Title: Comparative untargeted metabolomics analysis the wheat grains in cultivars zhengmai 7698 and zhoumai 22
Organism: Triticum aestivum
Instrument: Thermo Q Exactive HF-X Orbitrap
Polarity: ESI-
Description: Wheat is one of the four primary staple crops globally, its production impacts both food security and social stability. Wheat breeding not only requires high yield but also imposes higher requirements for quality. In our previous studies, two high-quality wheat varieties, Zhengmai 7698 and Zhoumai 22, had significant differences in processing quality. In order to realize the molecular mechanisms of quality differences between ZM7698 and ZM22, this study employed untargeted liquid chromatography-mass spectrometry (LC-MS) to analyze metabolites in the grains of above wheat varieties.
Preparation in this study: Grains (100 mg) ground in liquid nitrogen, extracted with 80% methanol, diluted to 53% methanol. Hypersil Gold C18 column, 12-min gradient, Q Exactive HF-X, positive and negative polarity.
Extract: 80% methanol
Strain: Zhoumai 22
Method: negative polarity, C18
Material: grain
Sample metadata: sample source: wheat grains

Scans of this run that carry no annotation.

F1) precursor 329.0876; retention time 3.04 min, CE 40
(54.899 52), (59.013 85), (61.987 100), (167.035 59), (195.999 49), (198.938 62), (300.976 96), (301.010 64)

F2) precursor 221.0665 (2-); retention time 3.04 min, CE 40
(59.013 11), (62.400 10), (174.920 21), (192.929 60), (202.914 12), (206.024 19), (215.310 100), (221.068 14), (300.998 28), (403.240 10)

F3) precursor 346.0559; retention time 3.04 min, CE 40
(70.910 24), (73.000 24), (78.959 100), (96.969 45), (104.944 28), (108.084 23), (301.000 28)

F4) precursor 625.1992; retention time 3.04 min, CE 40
(94.448 32), (95.012 30), (221.577 51), (221.599 100), (248.453 33), (300.980 46), (434.845 36)

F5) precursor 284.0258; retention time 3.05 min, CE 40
(98.956 24), (114.951 22), (126.868 9), (142.947 38), (159.060 13), (216.221 100), (228.038 16), (256.030 67)

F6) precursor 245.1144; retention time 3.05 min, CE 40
(92.953 15), (116.072 15), (129.103 53), (142.978 27), (152.997 18), (216.987 100), (245.118 62)

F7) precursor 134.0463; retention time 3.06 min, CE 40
(62.382 100), (92.618 76), (125.246 71), (129.487 67), (134.047 97)

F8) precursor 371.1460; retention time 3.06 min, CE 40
(57.068 14), (122.061 28), (150.055 100), (181.023 19), (218.262 29), (300.984 33), (353.134 80), (371.146 97)

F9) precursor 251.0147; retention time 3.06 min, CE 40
(62.374 18), (71.663 13), (77.929 12), (92.273 14), (111.135 14), (141.716 15), (183.029 45), (217.690 100)

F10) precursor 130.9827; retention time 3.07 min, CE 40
(62.374 100), (120.570 51)

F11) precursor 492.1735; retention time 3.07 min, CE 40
(64.069 14), (150.057 17), (215.916 100), (215.941 24), (228.049 17), (293.926 14), (300.990 42), (396.243 15), (430.112 14), (492.179 23)

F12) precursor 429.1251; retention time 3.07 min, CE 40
(65.969 13), (216.061 49), (216.087 100), (301.007 32), (386.044 16)

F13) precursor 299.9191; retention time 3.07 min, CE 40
(50.040 54), (125.874 56), (161.002 54), (204.981 51), (216.048 100), (216.067 59), (227.076 58), (231.934 74)

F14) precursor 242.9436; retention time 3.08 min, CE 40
(87.008 5), (118.965 13), (146.960 66), (174.955 100), (215.065 23), (215.092 12)

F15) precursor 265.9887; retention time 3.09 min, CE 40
(57.935 4), (107.036 4), (130.088 5), (133.015 10), (134.046 100), (150.041 34), (219.847 13), (219.986 8)

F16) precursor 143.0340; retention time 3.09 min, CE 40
(58.964 57), (62.363 100), (74.719 68), (76.491 65), (84.398 71), (98.698 74), (130.469 72)

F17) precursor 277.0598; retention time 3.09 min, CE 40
(156.804 91), (186.872 79), (189.778 79), (273.150 100)

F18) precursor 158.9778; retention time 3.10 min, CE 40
(86.993 9), (102.988 36), (114.988 7), (129.018 4), (130.983 100), (158.979 5)

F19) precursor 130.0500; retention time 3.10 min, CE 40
(60.548 89), (62.378 87), (65.905 71), (70.113 76), (72.137 100), (84.614 90)

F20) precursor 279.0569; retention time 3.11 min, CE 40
(62.403 23), (111.076 13), (158.968 14), (215.281 100), (215.308 74), (275.087 15)

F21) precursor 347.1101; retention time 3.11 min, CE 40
(52.053 26), (69.937 26), (84.008 31), (128.849 27), (130.140 28), (194.078 30), (300.991 71), (347.115 100)

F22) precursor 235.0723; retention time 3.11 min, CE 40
(116.919 61), (147.005 89), (166.925 80), (235.074 100)

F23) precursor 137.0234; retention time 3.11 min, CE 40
(57.229 45), (62.450 100)

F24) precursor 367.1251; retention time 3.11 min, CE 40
(161.047 54), (214.985 44), (215.028 95), (249.065 53), (300.996 49), (367.130 100)

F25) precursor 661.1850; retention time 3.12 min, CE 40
(51.942 7), (62.417 14), (118.192 7), (139.843 7), (143.468 6), (157.572 7), (214.534 100), (300.982 24)

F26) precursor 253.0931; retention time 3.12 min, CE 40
(140.912 88), (217.072 96), (217.134 100)

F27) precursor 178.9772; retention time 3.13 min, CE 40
(59.013 6), (71.013 5), (89.023 5), (90.997 41), (134.987 100), (150.953 11), (178.977 36)

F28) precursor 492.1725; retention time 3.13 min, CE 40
(150.057 80), (212.943 44), (220.103 73), (220.130 100), (243.006 39), (276.047 39), (300.980 56)

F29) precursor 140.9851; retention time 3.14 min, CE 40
(66.745 83), (70.286 83), (73.991 87), (79.886 100), (116.292 86)

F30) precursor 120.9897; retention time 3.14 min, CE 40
(80.105 100), (102.209 100)

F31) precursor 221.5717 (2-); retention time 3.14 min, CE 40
(85.029 15), (98.616 15), (101.024 14), (158.924 17), (174.920 47), (192.928 100), (202.914 19), (217.734 53), (217.760 38), (300.989 31)

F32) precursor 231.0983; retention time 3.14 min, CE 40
(102.056 4), (128.036 8), (138.945 4), (140.960 30), (156.955 32), (184.950 100)

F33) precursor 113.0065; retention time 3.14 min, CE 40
(62.394 100), (74.081 61), (74.546 53)

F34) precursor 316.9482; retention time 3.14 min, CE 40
(65.942 17), (112.985 100), (180.973 17), (218.150 84), (300.990 33)

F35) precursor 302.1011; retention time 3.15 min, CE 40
(62.379 14), (63.335 11), (71.628 12), (72.593 12), (97.747 11), (217.044 100), (242.082 20), (255.377 11)

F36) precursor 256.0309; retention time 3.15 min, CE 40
(142.947 9), (145.828 8), (158.926 8), (215.252 100), (219.846 42), (243.040 8)

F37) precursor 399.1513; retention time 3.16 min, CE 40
(58.024 41), (71.013 46), (92.930 39), (99.894 39), (237.102 72), (244.009 52), (300.986 100), (362.027 53), (394.408 48)

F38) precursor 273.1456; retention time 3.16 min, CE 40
(64.877 18), (119.211 20), (126.427 18), (184.062 29), (218.632 54), (218.658 56), (227.067 100)

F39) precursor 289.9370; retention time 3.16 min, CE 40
(54.641 18), (61.988 23), (62.378 27), (67.757 20), (112.782 20), (118.727 17), (195.098 17), (217.501 100), (217.527 41), (261.894 27)

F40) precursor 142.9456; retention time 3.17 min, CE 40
(51.866 71), (61.967 65), (62.394 100), (65.840 85), (83.173 67), (88.706 75)

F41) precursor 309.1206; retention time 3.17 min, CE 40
(59.013 40), (146.083 48), (215.876 24), (215.929 17), (300.990 17), (309.117 100)

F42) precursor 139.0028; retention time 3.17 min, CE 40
(73.674 75), (84.601 100), (108.330 95), (124.913 86)

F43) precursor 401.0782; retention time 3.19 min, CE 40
(135.032 80), (205.018 32), (217.763 86), (217.789 100), (241.746 31), (300.988 49), (401.083 75)

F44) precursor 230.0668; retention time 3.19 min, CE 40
(82.029 37), (98.024 62), (99.925 46), (102.055 60), (181.899 83), (183.955 45), (184.876 38), (186.024 100), (212.058 34), (230.068 61)

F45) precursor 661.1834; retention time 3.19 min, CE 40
(96.891 70), (118.015 64), (199.079 61), (301.005 100), (319.280 71)

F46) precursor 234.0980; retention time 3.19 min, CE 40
(101.924 30), (158.082 39), (186.052 32), (234.101 100)

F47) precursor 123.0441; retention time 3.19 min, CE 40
(53.019 68), (62.375 100), (65.454 74), (74.186 60), (84.367 69)

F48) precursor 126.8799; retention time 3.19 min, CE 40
(55.060 100), (60.950 90), (72.040 83), (81.996 89), (83.943 89), (85.027 91), (90.042 79), (94.887 82), (98.963 81), (110.943 79)

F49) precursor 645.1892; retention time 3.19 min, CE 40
(65.999 36), (71.013 35), (102.858 40), (138.005 41), (277.221 38), (300.977 78), (301.011 49), (341.365 37), (645.196 100)

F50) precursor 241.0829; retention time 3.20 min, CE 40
(150.916 38), (158.958 12), (172.941 15), (173.046 17), (183.029 14), (196.986 11), (212.893 15), (212.918 19), (216.865 100), (241.084 86)

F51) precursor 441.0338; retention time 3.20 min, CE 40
(50.851 11), (62.378 18), (62.638 12), (87.730 11), (122.704 11), (136.712 11), (217.308 100), (220.103 11), (234.010 12), (300.983 25)

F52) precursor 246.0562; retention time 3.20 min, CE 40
(72.926 22), (75.906 23), (102.055 25), (154.947 25), (158.077 29), (160.091 26), (202.069 45), (246.060 100)

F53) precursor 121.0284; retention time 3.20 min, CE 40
(52.664 6), (54.281 7), (62.407 8), (62.410 8), (66.539 7), (69.981 8), (73.960 6), (78.534 7), (86.480 7), (121.028 100)

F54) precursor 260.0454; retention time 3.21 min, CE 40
(118.966 12), (130.086 47), (215.907 96), (221.846 14), (230.037 21), (232.051 17), (233.016 10), (260.046 100)

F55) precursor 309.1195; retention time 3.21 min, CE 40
(59.013 21), (146.083 32), (159.074 12), (214.816 100), (214.841 19), (217.810 9), (300.987 36), (309.116 58)

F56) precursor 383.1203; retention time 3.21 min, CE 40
(60.984 10), (77.024 13), (156.805 12), (182.060 15), (216.797 100), (230.854 11), (300.990 23), (383.126 13)

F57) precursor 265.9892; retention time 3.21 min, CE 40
(107.036 5), (130.087 7), (133.015 8), (134.046 100), (150.041 26), (216.785 4), (219.848 13), (219.986 11)

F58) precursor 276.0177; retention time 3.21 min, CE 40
(87.925 8), (102.949 22), (103.920 12), (181.898 12), (186.022 100), (204.035 20), (217.868 48), (230.015 19), (232.029 11), (248.022 57)

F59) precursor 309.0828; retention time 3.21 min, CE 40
(59.013 22), (71.013 16), (82.944 13), (113.025 16), (146.083 34), (178.978 15), (217.122 15), (217.200 100), (300.987 23), (309.083 21)

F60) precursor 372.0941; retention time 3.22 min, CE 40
(50.934 8), (57.961 9), (61.926 9), (208.192 10), (215.073 100), (215.098 12), (233.863 9), (248.097 9), (249.064 13), (301.003 24)
